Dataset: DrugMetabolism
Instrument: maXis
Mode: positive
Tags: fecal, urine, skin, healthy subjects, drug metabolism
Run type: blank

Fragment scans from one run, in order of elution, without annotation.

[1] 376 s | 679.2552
117.086 6
206.144 4
337.105 56
338.109 11
365.089 5
365.135 100
366.140 30
367.141 4
426.791 6

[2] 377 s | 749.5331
108.080 26
115.069 20
117.086 63
137.105 17
166.124 26
175.130 68
214.137 21
215.145 16
233.172 28
235.159 17
244.164 23
273.188 32
318.232 18
680.475 16
745.513 36
745.848 100
746.170 29
747.535 15

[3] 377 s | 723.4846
87.040 20
99.075 26
108.080 32
115.070 22
117.087 89
118.089 18
175.130 66
204.152 20
233.174 73
291.211 22
495.264 28
551.326 25
607.396 69
608.398 16
663.450 100
664.461 48
665.462 22
685.437 46

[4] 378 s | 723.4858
108.081 12
117.086 31
137.102 8
175.129 16
233.173 20
234.177 7
291.214 11
439.201 8
495.265 28
551.330 22
552.335 10
607.391 21
608.393 15
663.452 100
664.459 43
665.463 16
685.433 23
686.437 9

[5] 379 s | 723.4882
108.082 8
115.071 7
117.087 21
137.103 7
166.125 7
175.131 18
233.173 13
495.265 13
496.265 8
551.329 23
552.331 11
607.393 29
608.397 8
663.455 100
664.458 51
665.452 12
685.439 22
686.442 9

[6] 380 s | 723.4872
108.081 5
117.087 11
175.130 10
233.174 12
439.206 4
440.204 4
495.269 13
496.271 7
551.330 19
552.331 8
607.390 35
608.395 14
663.455 100
664.457 51
665.459 10
685.436 25
686.437 7

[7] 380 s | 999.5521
337.103 100
338.106 22
339.101 8
685.431 12
686.447 8

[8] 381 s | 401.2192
163.076 31
235.976 10
346.998 13
352.677 100
352.832 13
353.180 72
353.680 44
354.686 12
360.186 20
360.730 9
373.186 17
378.015 11
378.208 12
381.704 15
387.007 18
389.706 10
399.274 14
399.309 39

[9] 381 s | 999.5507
337.104 100
338.107 16
685.438 12
686.441 13
687.453 4

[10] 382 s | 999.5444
337.105 100
338.108 19
685.438 23
686.442 9

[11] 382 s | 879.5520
216.128 5
217.049 7
217.103 100
218.111 14
337.102 4
365.135 4
822.235 5
822.564 6
822.907 19

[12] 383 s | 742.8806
101.091 17
108.082 38
115.069 55
117.087 94
118.093 21
137.103 58
166.126 39
175.130 100
176.138 18
233.168 33
234.173 28
291.216 28
299.062 26
407.302 18
657.473 17
663.454 32
664.455 28
740.620 18

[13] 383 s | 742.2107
108.081 31
115.073 28
117.086 100
137.106 27
166.123 28
175.132 45
195.148 30
204.151 32
233.173 46
282.210 20
291.208 26
299.064 28
300.065 17
367.268 21
407.303 28
410.283 17
425.320 17
505.105 22

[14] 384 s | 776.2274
99.074 23
114.062 21
175.129 26
223.064 52
273.188 23
297.086 33
299.066 33
325.226 24
355.070 62
356.076 29
371.097 100
372.103 46
373.100 46
429.085 32
445.118 58
446.117 23
504.112 25
519.126 31

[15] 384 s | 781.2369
117.087 54
175.128 48
223.064 37
224.067 46
225.042 42
299.061 71
300.071 49
355.071 73
357.070 42
358.055 37
360.033 60
371.099 54
372.103 80
373.101 100
430.091 69
445.114 49
467.311 52
504.104 39

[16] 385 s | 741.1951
117.085 33
137.102 18
175.130 42
233.169 18
239.095 33
281.049 26
299.062 100
300.062 27
301.058 22
355.071 30
359.027 44
415.036 19
416.036 18
429.087 45
430.092 14
503.105 54
504.111 30
505.104 22

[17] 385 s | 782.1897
117.086 44
175.129 28
233.174 14
287.009 9
298.084 12
337.113 13
356.067 23
357.071 17
362.026 11
371.105 17
372.101 12
373.100 33
374.097 10
446.121 10
447.115 15
448.120 16
663.454 11
782.189 100

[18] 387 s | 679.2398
117.086 5
267.262 4
313.697 5
337.103 42
338.122 5
365.135 100
366.139 26
607.398 5
608.381 5
663.465 14
664.466 8
677.504 5

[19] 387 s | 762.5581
99.074 37
115.076 39
117.088 100
166.130 27
173.118 34
175.129 50
201.111 27
215.156 30
233.169 45
253.179 24
267.177 22
291.221 24
305.878 34
325.221 29
349.249 27
380.245 23
451.997 22
681.910 23

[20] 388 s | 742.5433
87.039 29
99.077 16
108.082 40
115.068 18
117.086 100
137.102 35
157.117 17
166.125 35
175.130 93
176.135 18
195.146 25
233.174 59
291.218 25
299.064 24
367.266 10
407.293 11
503.101 11
523.382 11

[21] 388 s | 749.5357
99.073 20
108.083 18
117.085 78
137.103 24
157.118 47
166.126 42
175.131 100
186.121 38
195.144 20
233.174 24
262.195 19
291.216 35
302.209 24
317.897 37
456.825 24
505.850 23
543.385 28
563.373 20

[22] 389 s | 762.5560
115.070 64
117.087 100
126.052 21
166.128 38
175.132 90
184.074 21
206.139 21
233.175 44
234.175 38
291.217 33
309.071 24
337.098 30
349.261 24
418.291 21
425.317 21
445.234 34
503.381 23
646.699 23

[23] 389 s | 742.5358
87.039 20
99.076 20
101.090 31
108.080 45
115.069 25
117.087 100
118.089 22
137.103 27
157.120 23
159.130 12
175.131 76
195.147 14
204.151 20
233.175 52
291.221 14
407.297 12
541.387 12
599.440 13

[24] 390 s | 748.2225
99.074 42
101.091 30
108.081 45
117.087 62
157.121 23
166.125 32
175.129 100
186.121 29
195.147 31
215.146 53
233.173 59
254.182 35
273.187 25
737.484 22
744.847 31
745.176 65
745.506 46
745.841 49

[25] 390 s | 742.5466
99.076 17
101.091 13
108.081 29
115.070 42
117.086 100
137.104 27
157.119 22
166.125 15
175.130 82
176.133 12
195.147 24
204.152 14
215.160 8
233.174 46
234.177 12
262.194 11
291.215 21
367.265 12

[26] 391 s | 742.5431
87.037 20
99.075 27
101.090 20
108.080 34
115.072 35
117.086 100
137.103 54
157.118 24
159.138 13
166.124 19
175.131 76
195.142 13
204.155 17
224.170 17
233.172 52
262.192 10
291.217 27
367.269 13

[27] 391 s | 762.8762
99.075 44
108.080 79
115.071 47
117.085 78
137.104 77
175.134 57
233.175 100
273.189 38
313.201 45
337.098 50
351.247 41
403.908 45
438.795 46
525.865 48
554.374 53
612.401 40
756.859 39
762.877 68

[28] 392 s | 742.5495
99.076 23
101.090 12
108.080 43
115.071 27
117.086 92
137.103 33
157.121 32
166.127 32
173.113 11
175.131 100
204.153 15
224.170 16
233.173 36
262.193 19
291.213 28
349.258 14
407.297 21
426.322 12

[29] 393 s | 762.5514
99.075 14
101.091 17
108.081 15
115.069 21
117.088 100
157.121 41
166.124 31
175.132 82
195.145 43
204.156 19
224.166 16
233.175 60
261.136 28
291.217 36
337.108 22
349.250 22
380.247 14
525.850 14

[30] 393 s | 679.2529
280.263 5
337.104 44
337.143 9
338.110 18
365.137 100
366.141 33

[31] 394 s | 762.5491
81.026 20
101.090 17
115.071 26
117.086 79
166.125 27
175.129 100
186.117 15
204.150 25
213.114 15
215.147 19
233.175 56
291.215 18
320.242 20
349.259 17
363.908 25
607.409 14
612.411 14
715.513 14

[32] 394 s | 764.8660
108.080 15
117.084 54
137.105 16
157.120 29
166.128 28
175.128 35
176.131 16
215.144 12
232.112 12
233.175 56
234.183 14
244.169 22
291.211 12
349.257 24
438.284 12
737.500 15
763.200 14
764.860 100

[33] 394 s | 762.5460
87.038 23
99.076 26
101.091 32
108.081 16
115.071 20
117.086 62
137.103 29
157.117 19
166.126 48
175.132 100
195.145 18
233.174 54
262.195 21
291.218 29
328.185 15
349.258 16
670.956 17
762.542 20

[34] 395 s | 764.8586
87.039 20
108.080 25
115.072 12
117.086 38
166.126 18
175.104 12
175.132 33
204.152 12
233.174 41
291.215 18
337.104 20
438.791 17
467.314 23
496.323 13
505.336 18
762.869 13
763.226 23
764.861 100

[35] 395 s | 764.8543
87.037 10
99.074 27
101.090 8
108.079 21
117.088 23
137.100 21
157.099 14
159.137 14
166.124 20
175.132 56
195.150 27
233.175 19
253.189 8
291.215 18
447.296 11
679.457 8
762.536 9
764.858 100

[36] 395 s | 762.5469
108.081 33
115.067 16
117.088 59
137.101 58
157.121 14
175.129 100
204.153 32
217.193 14
228.820 19
233.172 14
262.184 17
350.262 23
407.309 20
409.263 17
435.333 13
533.333 14
742.769 14
762.543 37

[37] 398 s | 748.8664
87.038 45
99.073 45
101.091 53
108.081 100
117.087 67
137.105 54
157.119 37
166.123 71
175.131 61
195.147 64
195.802 42
215.140 63
233.172 99
291.216 44
389.253 37
447.296 59
621.426 46
745.181 43

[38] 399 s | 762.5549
99.076 38
108.080 28
115.069 33
117.085 100
137.103 52
159.138 23
166.125 27
173.116 24
175.130 79
195.150 43
204.153 29
224.167 21
233.172 61
262.195 20
291.215 55
292.222 22
483.351 20
762.544 46

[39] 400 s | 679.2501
337.103 42
338.112 9
365.135 100
366.141 33

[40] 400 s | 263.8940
133.970 7
134.099 7
160.010 8
194.018 5
206.160 7
211.879 7
221.876 6
230.890 10
234.883 11
235.893 7
238.882 9
240.890 8
253.889 10
256.890 6
258.896 7
262.132 100
262.203 6
263.895 15

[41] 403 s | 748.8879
99.077 38
101.091 47
108.080 64
115.071 71
117.086 87
137.104 70
157.119 55
166.124 63
175.131 100
186.122 75
195.148 43
215.146 63
224.167 53
233.174 68
389.257 34
447.290 37
505.338 34
621.416 38

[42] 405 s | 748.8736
81.025 20
99.074 34
108.082 38
115.071 38
117.087 100
137.102 35
157.119 46
175.129 53
186.122 34
195.145 32
215.145 26
233.174 60
244.164 38
291.218 19
389.256 28
505.343 20
621.420 18
679.468 20

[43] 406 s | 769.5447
99.077 24
108.080 26
115.071 22
117.085 100
137.103 32
157.114 27
158.129 20
166.127 20
175.131 59
215.143 29
233.176 61
244.165 24
337.241 31
505.334 26
563.385 26
737.494 23
738.500 19
765.860 38

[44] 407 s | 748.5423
99.076 44
101.090 47
108.081 78
117.087 73
137.102 53
157.120 34
166.125 55
175.130 100
186.123 29
195.146 64
215.143 36
233.173 74
244.166 26
273.184 25
291.215 46
317.895 23
447.295 24
505.341 22

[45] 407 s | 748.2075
87.039 34
108.081 41
115.071 50
117.087 80
137.103 82
157.119 48
166.125 54
175.130 89
186.119 34
195.146 24
214.136 29
215.146 48
224.167 28
233.175 100
244.167 47
291.220 27
563.370 26
679.457 30

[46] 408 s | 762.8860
99.075 15
101.090 15
108.081 16
117.087 100
137.103 35
157.116 27
159.133 18
175.133 35
186.125 22
215.160 19
233.174 58
291.214 23
349.252 21
367.269 15
387.233 16
438.291 20
439.289 16
621.419 17

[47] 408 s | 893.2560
223.061 28
239.094 17
297.082 15
299.060 38
355.071 100
356.066 31
357.062 16
359.027 14
371.101 72
372.097 24
373.097 16
429.089 31
445.119 60
446.118 26
447.122 23
503.104 31
504.110 14
577.113 14

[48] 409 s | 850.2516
223.067 29
225.039 16
281.050 21
291.215 19
297.082 40
298.070 17
299.060 36
355.071 100
356.071 34
357.065 22
359.029 37
371.104 84
372.100 30
373.093 41
429.093 26
445.119 49
520.140 20
521.143 18

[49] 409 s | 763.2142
99.075 24
101.091 36
108.080 27
115.069 23
117.068 16
117.086 100
137.102 25
166.126 30
175.131 69
176.132 26
195.149 19
233.173 78
261.133 14
286.852 15
291.217 31
389.247 14
716.521 15
760.671 15

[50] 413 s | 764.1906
87.040 11
99.075 22
115.071 12
117.085 35
137.100 23
157.120 8
166.125 23
175.130 49
195.145 12
204.156 11
233.175 43
291.219 12
438.286 7
438.792 8
523.372 7
760.867 7
762.535 21
764.193 100

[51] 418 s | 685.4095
128.114 10
245.949 12
291.063 9
295.174 9
319.076 9
327.014 11
337.107 17
339.120 14
384.327 9
401.156 11
457.195 18
513.258 33
514.253 13
569.285 19
569.333 13
625.327 11
625.388 100
626.383 67

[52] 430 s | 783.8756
99.074 22
101.089 14
115.074 18
117.087 100
137.104 19
157.119 36
175.129 43
186.122 14
215.141 17
233.175 33
291.216 14
389.243 18
409.293 14
425.302 15
525.357 19
737.506 17
782.229 19
783.870 71

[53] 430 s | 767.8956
99.075 16
108.082 43
117.085 36
137.106 18
157.119 16
166.123 16
186.124 23
195.146 14
224.178 12
233.175 44
244.168 18
273.184 15
347.241 12
764.189 100
764.519 65
764.858 68
765.192 36
765.520 35

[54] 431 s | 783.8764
101.090 19
108.081 15
115.075 12
117.087 71
137.102 12
157.120 18
175.129 26
233.174 35
291.214 15
389.272 12
447.287 11
583.395 12
715.539 13
737.496 17
781.243 12
781.875 16
782.226 13
783.871 100

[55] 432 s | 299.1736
133.080 33
155.140 27
169.155 51
171.958 27
177.110 30
225.884 30
225.991 41
230.139 31
235.020 37
239.113 37
239.143 100
240.153 46
253.170 40
254.155 27
255.032 34
276.989 39
281.102 29
283.164 50

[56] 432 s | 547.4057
151.012 6
181.046 8
193.012 18
194.011 8
211.016 9
282.283 7
305.139 100
306.145 18
337.132 7
377.040 8
381.711 9
410.259 6
459.026 6
466.007 8
471.101 8
494.000 8
504.148 7
524.402 9

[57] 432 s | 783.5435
99.077 14
117.086 52
157.114 30
166.126 12
175.130 40
176.148 14
195.149 14
203.083 13
233.177 20
320.181 13
367.262 11
438.286 30
483.348 11
496.833 18
505.329 17
554.875 16
781.903 25
783.539 100

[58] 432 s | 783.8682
99.074 10
101.091 12
108.079 25
115.071 12
117.087 62
137.104 24
157.118 25
166.125 15
175.130 58
176.137 10
177.115 10
195.147 18
233.173 36
291.220 17
305.865 11
781.880 22
782.216 10
783.870 100

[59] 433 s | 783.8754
87.037 8
99.073 10
108.081 32
117.086 25
157.121 8
166.126 20
175.131 21
186.125 7
195.144 14
233.174 40
244.167 7
273.193 8
349.254 11
380.739 8
389.242 7
407.298 7
781.885 17
783.868 100

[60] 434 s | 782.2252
87.038 37
117.086 34
137.099 26
157.119 32
175.130 100
194.108 22
204.093 24
233.175 44
233.195 24
262.193 29
273.175 22
349.253 30
389.270 39
409.274 31
426.308 24
440.200 24
467.303 23
505.316 30

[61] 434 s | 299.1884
97.061 85
139.033 79
149.995 79
153.089 64
155.067 76
157.087 94
165.093 82
194.882 76
210.178 67
218.881 61
219.099 100
238.974 67
239.132 61
240.155 85
240.982 70
253.034 61
263.199 67
277.106 61

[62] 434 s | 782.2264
101.090 22
108.080 42
117.085 100
157.096 23
175.131 84
195.148 25
233.176 57
262.218 28
305.873 23
329.187 31
347.138 28
349.259 26
401.333 24
467.308 26
554.886 33
679.454 33
737.500 28
780.086 27

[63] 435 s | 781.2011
101.092 26
108.082 59
117.086 100
119.090 26
137.100 27
157.122 27
175.130 95
232.161 37
233.175 74
291.211 39
325.898 26
388.267 31
467.303 31
467.803 44
479.424 25
496.325 27
496.820 31
553.361 45

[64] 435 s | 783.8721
81.024 17
108.081 25
117.086 55
137.102 14
166.124 16
175.131 35
204.151 13
233.174 45
234.177 12
291.214 16
409.264 14
438.289 14
583.388 13
679.482 17
737.506 11
776.209 18
782.221 36
783.874 100

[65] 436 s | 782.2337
99.083 25
101.095 33
115.070 40
166.131 31
175.130 89
233.177 100
237.186 66
291.216 78
383.266 39
390.285 29
407.296 33
425.314 33
438.295 26
467.312 46
496.325 27
505.337 27
589.352 26
590.375 27

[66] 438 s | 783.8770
99.073 15
108.080 9
115.069 27
117.087 24
137.102 7
175.130 44
215.165 9
224.164 12
273.187 8
291.215 18
325.217 10
506.337 7
621.420 8
622.420 7
679.458 8
781.894 11
782.222 10
783.873 100

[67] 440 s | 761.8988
87.039 32
99.074 20
101.089 21
108.081 14
115.070 32
117.086 58
157.118 18
166.128 17
175.128 74
195.140 16
204.154 15
233.172 100
253.191 22
289.194 11
291.214 16
292.223 13
321.239 12
465.345 13

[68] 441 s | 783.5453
101.091 13
108.080 27
115.070 11
117.085 23
157.122 8
166.126 12
175.130 17
204.147 13
233.175 23
254.182 8
291.217 10
389.259 8
447.288 11
467.312 12
679.463 13
737.500 7
778.506 9
783.537 100

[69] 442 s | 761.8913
87.038 31
99.072 23
101.092 19
115.072 29
117.086 100
137.103 22
157.119 23
166.126 41
175.130 99
176.130 34
204.153 43
224.166 23
233.173 82
253.182 19
291.216 51
309.227 28
407.294 22
484.363 23

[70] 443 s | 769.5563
81.024 28
87.039 58
108.084 35
115.071 48
117.087 71
157.099 26
157.120 21
166.120 21
175.129 100
195.144 21
233.174 47
273.200 21
291.212 29
302.210 20
456.318 20
506.348 20
621.421 20
737.522 19

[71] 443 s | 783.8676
108.080 16
115.071 19
117.087 20
137.102 8
175.129 15
176.134 4
195.143 5
233.172 15
244.164 5
291.209 7
320.242 6
349.274 4
364.242 4
621.435 5
777.211 6
781.887 6
782.218 17
783.875 100

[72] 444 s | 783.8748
99.073 12
108.081 9
117.087 25
157.120 10
166.129 6
175.132 24
204.158 5
253.202 7
291.218 11
352.214 5
541.423 5
579.065 5
621.418 7
679.452 6
737.496 7
781.629 5
782.217 13
783.875 100

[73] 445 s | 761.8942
87.037 21
99.076 46
115.070 31
117.086 100
137.104 26
159.136 17
173.110 16
175.131 82
204.155 23
215.165 24
224.174 12
233.174 58
234.177 12
262.197 37
309.229 14
337.097 14
367.271 13
483.347 20

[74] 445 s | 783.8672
99.075 5
115.072 4
117.085 27
175.130 8
215.147 5
233.172 10
263.203 4
291.215 11
322.224 4
349.928 4
389.250 6
467.807 8
507.298 4
523.385 7
621.415 4
679.464 4
738.512 4
783.873 100
